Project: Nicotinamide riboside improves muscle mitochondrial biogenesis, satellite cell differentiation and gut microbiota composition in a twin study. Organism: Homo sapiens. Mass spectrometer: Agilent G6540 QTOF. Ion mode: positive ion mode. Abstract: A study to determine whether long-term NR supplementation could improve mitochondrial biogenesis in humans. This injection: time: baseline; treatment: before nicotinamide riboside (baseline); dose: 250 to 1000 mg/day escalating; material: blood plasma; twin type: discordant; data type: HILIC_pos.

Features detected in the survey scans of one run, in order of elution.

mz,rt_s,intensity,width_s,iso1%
59.060,299,5.5e2,29,-
333.297,299,4.4e2,7,-
289.292,299,4.4e2,13,-
546.833,299,4.1e2,7,-
570.455,299,1.4e3,34,-
439.381,299,8.8e2,38,-
266.222,299,7.2e2,6,-
377.328,299,5.3e2,10,-
114.055,299,5.0e2,14,-
490.871,299,4.6e2,10,-
65.019,299,4.1e2,5,-
684.798,299,4.0e2,5,-
744.849,299,4.0e2,13,-
616.814,299,3.8e2,6,-
413.265,300,1.1e3,14,-
311.312,300,6.1e2,23,-
422.881,300,5.9e2,7,-
209.137,300,4.4e2,7,-
208.132,300,4.1e2,15,-
478.842,300,4.1e2,5,-
216.923,301,1.9e3,10,-
350.325,301,1.2e3,20,-
469.393,301,5.1e2,9,-
195.186,301,5.0e2,9,-
196.124,301,4.9e2,9,-
109.076,301,3.9e2,2,-
526.429,302,2.1e3,48,-
377.323,302,7.1e2,30,-
370.955,302,6.2e2,4,-
251.183,302,6.1e2,16,-
537.532,302,5.9e2,24,-
453.398,302,5.2e2,13,-
593.017,302,1.7e3,3,-
348.974,302,1.2e3,4,-
284.293,302,9.0e2,6,-
215.135,302,7.1e2,4,-
339.347,302,6.4e2,8,-
157.133,302,5.8e2,20,-
513.419,302,5.3e2,3,-
115.085,302,4.4e2,4,-
259.005,303,1.2e3,2,-
234.982,303,9.7e2,4,-
223.151,303,9.3e2,7,-
156.076,303,7.6e2,4,-
460.967,303,7.2e2,2,-
326.992,303,5.2e2,3,-
281.195,303,4.8e2,7,-
435.317,304,6.4e2,4,-
383.393,304,4.5e2,4,-
336.308,304,7.2e2,5,-
208.136,304,7.1e2,4,-
435.324,304,6.4e2,10,-
89.060,304,5.1e2,10,-
644.492,304,4.9e2,37,-
185.165,304,4.4e2,4,-
382.377,305,1.1e3,11,-
226.160,305,1.0e3,22,-
339.342,305,5.5e2,11,-
210.158,305,4.8e2,10,-
557.442,305,4.3e2,23,-
420.882,305,3.9e2,2,-
284.909,305,5.9e2,16,-
152.099,305,4.3e2,5,-
228.196,306,1.3e3,3,-
241.155,306,1.3e3,17,-
284.296,306,1.2e3,3,-
180.050,306,1.1e3,4,-
243.288,306,6.9e2,28,-
242.222,306,6.1e2,7,-
172.108,306,5.1e2,9,-
140.069,307,1.7e3,5,-
391.286,307,1.2e3,10,-
298.025,307,9.5e2,3,-
663.452,307,6.7e2,21,-
392.291,307,6.3e2,4,-
55.054,307,1.2e3,2,-
394.164,307,4.5e2,5,-
430.161,308,1.9e3,4,26
323.217,308,1.7e3,2,-
60.080,308,9.8e2,3,-
483.409,308,7.4e2,7,-
215.138,308,6.1e2,12,-
266.222,308,4.6e2,15,-
296.010,309,1.9e3,2,-
154.026,309,1.6e3,3,-
103.039,309,9.5e2,4,-
425.366,309,5.5e2,31,-
265.117,309,5.5e2,8,-
501.198,309,4.9e2,3,-
778.512,309,4.5e2,2,-
219.991,309,3.8e2,5,-
359.125,309,1.6e3,5,-
225.132,309,5.4e2,15,-
599.235,309,3.9e2,3,-
65.019,309,3.8e2,5,-
364.340,310,8.3e2,20,-
82.944,310,6.7e2,7,-
227.175,310,6.0e2,7,-
284.294,310,1.2e3,13,-
160.108,310,7.0e2,4,-
628.496,310,4.1e2,39,-
384.346,310,4.1e2,21,-
351.326,310,3.9e2,9,-
146.081,311,1.5e3,3,-
119.016,311,1.0e3,2,-
707.485,311,5.4e2,8,-
272.232,311,5.2e2,4,-
136.043,312,7.8e2,2,-
276.195,312,4.7e2,13,-
614.481,312,1.0e3,20,26
391.282,312,8.2e2,16,-
395.355,312,8.0e2,23,-
174.125,312,7.0e2,12,-
336.316,312,5.8e2,9,-
450.318,312,5.1e2,15,-
352.897,312,4.7e2,5,-
428.335,313,4.8e2,7,-
251.186,313,6.4e2,9,-
103.050,313,3.8e2,5,-
130.086,314,1.9e3,3,-
382.376,315,9.6e2,7,-
222.112,315,9.5e2,7,-
122.054,315,5.1e2,12,-
281.192,315,4.9e2,5,-
541.447,315,4.2e2,15,-
556.440,315,1.0e3,32,-
308.291,315,7.6e2,10,-
79.990,315,7.0e2,12,-
231.084,315,4.8e2,4,-
223.113,315,4.2e2,3,-
245.159,315,4.0e2,3,-
173.079,316,1.5e3,15,-
109.076,316,5.0e2,15,-
383.394,316,4.7e2,7,-
540.445,316,1.0e3,17,-
350.322,316,8.9e2,6,-
143.117,316,8.0e2,7,-
210.158,316,5.8e2,6,-
218.920,317,5.2e2,6,-
215.134,317,5.0e2,9,-
123.055,317,4.7e2,7,-
281.197,317,4.4e2,4,-
309.226,318,5.3e2,12,-
336.309,318,5.1e2,12,-
288.086,318,4.6e2,4,-
168.123,318,1.4e3,9,-
156.113,318,5.8e2,42,-
446.134,318,5.2e2,12,-
289.072,318,5.1e2,3,-
227.151,318,5.1e2,4,-
145.985,318,5.0e2,24,-
360.123,318,4.1e2,14,-
600.465,319,6.4e2,36,-
330.096,319,5.0e2,7,-
145.075,319,4.2e2,8,-
380.335,320,1.2e3,24,-
416.145,320,1.2e3,14,34
599.233,320,9.1e2,4,-
193.143,320,6.5e2,28,-
435.318,320,6.3e2,12,-
141.067,320,6.0e2,6,-
145.097,320,5.7e2,18,-
141.101,320,4.4e2,11,-
457.160,320,4.0e2,7,-
123.044,320,2.0e3,2,-
386.123,320,9.3e2,13,-
237.169,320,8.7e2,24,-
472.170,320,5.8e2,4,-
528.193,320,5.8e2,9,-
294.031,320,5.2e2,2,-
330.097,320,5.1e2,9,-
244.190,320,4.8e2,10,-
359.123,321,1.8e3,19,-
239.149,321,9.3e2,35,-
483.408,321,8.2e2,7,-
223.153,321,7.6e2,15,-
251.184,321,7.1e2,10,-
559.516,321,5.2e2,7,-
474.184,321,4.6e2,14,-
198.126,321,2.3e3,28,-
496.419,321,1.2e3,49,-
414.268,321,8.3e2,17,-
237.233,321,5.9e2,7,-
170.128,321,4.2e2,7,-
224.098,321,3.9e2,4,-
158.093,321,3.9e2,13,-
336.313,322,5.0e2,6,-
228.197,323,7.0e2,7,-
686.435,323,4.2e2,12,-
276.144,323,2.0e3,5,14
367.141,323,8.8e2,12,-
226.157,323,6.7e2,9,-
409.369,323,4.7e2,7,-
407.332,323,4.5e2,7,-
413.265,324,1.7e3,20,-
143.081,324,8.5e2,4,-
143.117,324,6.8e2,4,-
114.065,324,5.0e2,15,-
334.136,325,5.1e2,16,-
289.069,325,4.3e2,7,-
196.127,325,3.8e2,4,-
295.210,326,8.1e2,15,-
209.138,326,6.7e2,12,-
212.173,326,5.8e2,6,-
412.085,326,4.8e2,6,-
513.416,326,3.9e2,13,-
80.948,326,1.7e3,30,-
599.230,326,6.6e2,10,-
569.380,326,6.2e2,7,-
155.082,326,5.3e2,17,-
502.195,326,4.5e2,6,-
361.326,327,2.3e3,18,-
333.300,327,5.9e2,10,-
267.179,327,5.4e2,4,-
105.074,327,5.0e2,10,-
145.049,327,4.7e2,11,-
242.221,327,4.2e2,21,-
224.094,328,7.3e2,6,-
244.077,328,6.2e2,10,-
208.132,328,5.8e2,28,-
115.086,328,5.2e2,8,-
265.023,328,4.5e2,9,-
265.112,328,4.0e2,4,-
388.354,329,4.5e2,9,-
472.173,329,4.5e2,6,-
195.073,329,1.6e3,3,-
145.098,329,1.2e3,8,-
212.144,329,8.9e2,10,-
308.294,329,6.2e2,3,-
394.163,329,6.0e2,13,-
171.185,329,4.5e2,12,-
865.496,329,4.2e2,13,-
391.101,330,1.6e3,9,25
195.187,330,6.5e2,3,-
319.225,330,4.3e2,5,-
202.069,330,4.2e2,9,-
502.204,330,3.8e2,3,-
180.086,331,2.0e3,13,-
413.083,331,1.7e3,14,14
376.297,331,8.0e2,6,-
435.325,331,4.7e2,6,-
336.308,331,4.7e2,9,-
221.026,331,1.9e3,14,-
406.328,331,9.1e2,24,-
685.437,331,8.6e2,5,-
163.059,331,7.9e2,4,-
199.101,331,7.2e2,9,-
412.086,331,4.9e2,4,-
128.081,331,4.9e2,14,-
429.055,331,4.8e2,6,-
457.158,331,4.7e2,8,-
501.197,332,1.9e3,13,-
140.069,332,1.7e3,14,-
559.511,332,7.6e2,4,-
161.093,332,6.9e2,5,-
376.305,332,5.8e2,6,-
309.226,332,4.5e2,6,-
468.391,332,9.5e2,4,-
210.161,332,5.8e2,10,-
615.486,332,4.1e2,40,-
56.049,333,1.0e3,13,-
416.143,333,9.2e2,4,34
173.128,333,6.7e2,5,-
196.125,333,6.1e2,17,-
183.114,333,3.8e2,7,-
266.172,334,1.1e3,21,-
199.127,334,7.7e2,4,29
243.288,334,6.1e2,9,-
502.198,334,5.4e2,4,-
134.966,334,3.9e2,12,-
272.233,334,7.3e2,8,-
215.088,334,4.5e2,7,-
111.055,334,4.4e2,32,-
443.992,335,5.3e2,3,-
670.266,335,4.5e2,7,-
114.066,335,4.0e2,6,-
165.111,335,3.9e2,5,-
567.008,335,1.5e3,2,-
839.019,335,1.2e3,2,-
143.049,335,1.0e3,4,-
222.112,335,9.9e2,18,-
114.055,335,7.9e2,13,-
547.026,335,7.6e2,2,-
138.058,335,5.9e2,6,-
128.017,335,5.6e2,2,-
601.468,335,4.4e2,5,-
707.485,335,4.3e2,13,-
497.424,335,4.1e2,10,-
295.000,336,1.9e3,3,-
278.123,336,1.6e3,2,-
692.023,336,1.1e3,2,-
860.999,336,9.4e2,2,-
735.985,336,5.2e2,2,-
209.139,336,3.8e2,5,-
441.995,337,1.9e3,4,-
316.981,337,1.8e3,4,-
212.103,337,1.3e3,3,-
463.977,337,1.3e3,4,-
382.378,337,1.2e3,7,-
588.993,337,9.1e2,2,-
610.971,337,7.2e2,2,-
212.173,337,4.7e2,9,-
155.080,337,5.1e2,7,-
163.116,337,4.3e2,6,-
435.320,338,5.7e2,14,-
231.083,338,5.1e2,6,-
237.972,338,4.9e2,4,-
174.124,338,4.4e2,11,-
155.083,338,7.7e2,10,-
80.948,338,5.0e2,9,-
436.334,338,4.0e2,4,-
239.147,339,8.6e2,10,-
237.169,339,6.8e2,10,-
223.117,339,3.9e2,4,-
158.964,340,2.1e3,4,-
173.078,340,1.5e3,9,-
142.098,340,7.6e2,6,-
251.184,340,6.8e2,7,-
208.136,340,6.5e2,9,-
217.104,340,6.3e2,4,-
90.976,340,2.0e3,3,-
413.265,340,1.6e3,3,-
199.129,340,1.5e3,4,-
140.068,340,1.5e3,4,-
362.925,340,1.3e3,3,-
144.063,340,1.2e3,3,-
105.042,340,1.0e3,3,-
250.178,340,8.9e2,3,-
360.322,340,8.6e2,2,-
361.018,340,5.6e2,7,-
209.133,340,4.5e2,4,-
378.322,340,4.4e2,14,-
125.031,340,4.1e2,3,-
395.356,341,1.0e3,10,-
212.146,341,8.9e2,33,-
336.312,341,5.9e2,9,-
189.123,342,2.3e3,3,-
408.367,342,1.4e3,113,-
90.056,342,9.2e2,3,-
277.090,342,8.4e2,2,-
227.155,342,5.9e2,4,-
133.982,342,5.9e2,3,-
129.066,342,8.5e2,3,-
256.174,342,6.8e2,13,-
363.309,342,5.0e2,7,-
244.190,342,4.9e2,3,-
460.109,342,4.9e2,4,-
282.278,342,4.6e2,9,-
381.339,342,4.0e2,6,-
570.457,343,1.4e3,43,-
237.169,343,8.9e2,2,-
784.524,343,8.7e2,5,60
483.407,343,7.1e2,20,-
658.508,343,5.2e2,29,-
923.003,343,4.4e2,11,-
59.060,343,3.9e2,10,-
56.049,343,1.4e3,6,-
165.112,343,4.8e2,4,-
187.057,343,4.6e2,4,-
123.056,343,4.1e2,23,-
409.370,344,4.3e2,8,-
251.147,344,4.1e2,5,-
193.142,345,7.9e2,13,-
180.088,345,5.5e2,3,-
210.160,345,4.9e2,6,-
231.084,345,4.4e2,8,-
317.056,345,1.0e3,13,-
339.037,345,8.5e2,9,-
109.076,345,6.1e2,23,-
538.540,345,4.0e2,6,-
565.565,345,4.0e2,4,-
351.329,345,3.9e2,3,-
160.097,345,3.8e2,10,-
679.509,346,5.3e2,8,-
209.138,346,4.4e2,4,-
223.154,346,6.0e2,22,-
148.096,346,5.7e2,7,-
197.129,346,3.8e2,7,-
136.048,347,1.7e3,3,-
170.034,347,1.2e3,2,-
249.157,347,1.1e3,4,-
176.040,347,1.0e3,2,-
114.065,348,8.8e2,4,-
425.368,348,4.4e2,6,-
378.330,348,3.9e2,6,-
157.170,348,1.4e3,15,-
159.114,348,5.9e2,4,-
311.313,348,5.3e2,33,-
350.326,349,1.3e3,39,-
317.058,349,8.9e2,7,-
436.340,349,6.5e2,15,-
453.399,349,5.2e2,8,-
212.104,349,1.4e3,2,-
150.112,349,8.4e2,6,-
336.311,349,6.5e2,5,-
225.133,349,6.4e2,19,-
251.185,349,5.2e2,9,-
333.300,349,4.2e2,17,-
89.059,349,4.1e2,28,-
428.386,349,3.8e2,6,-
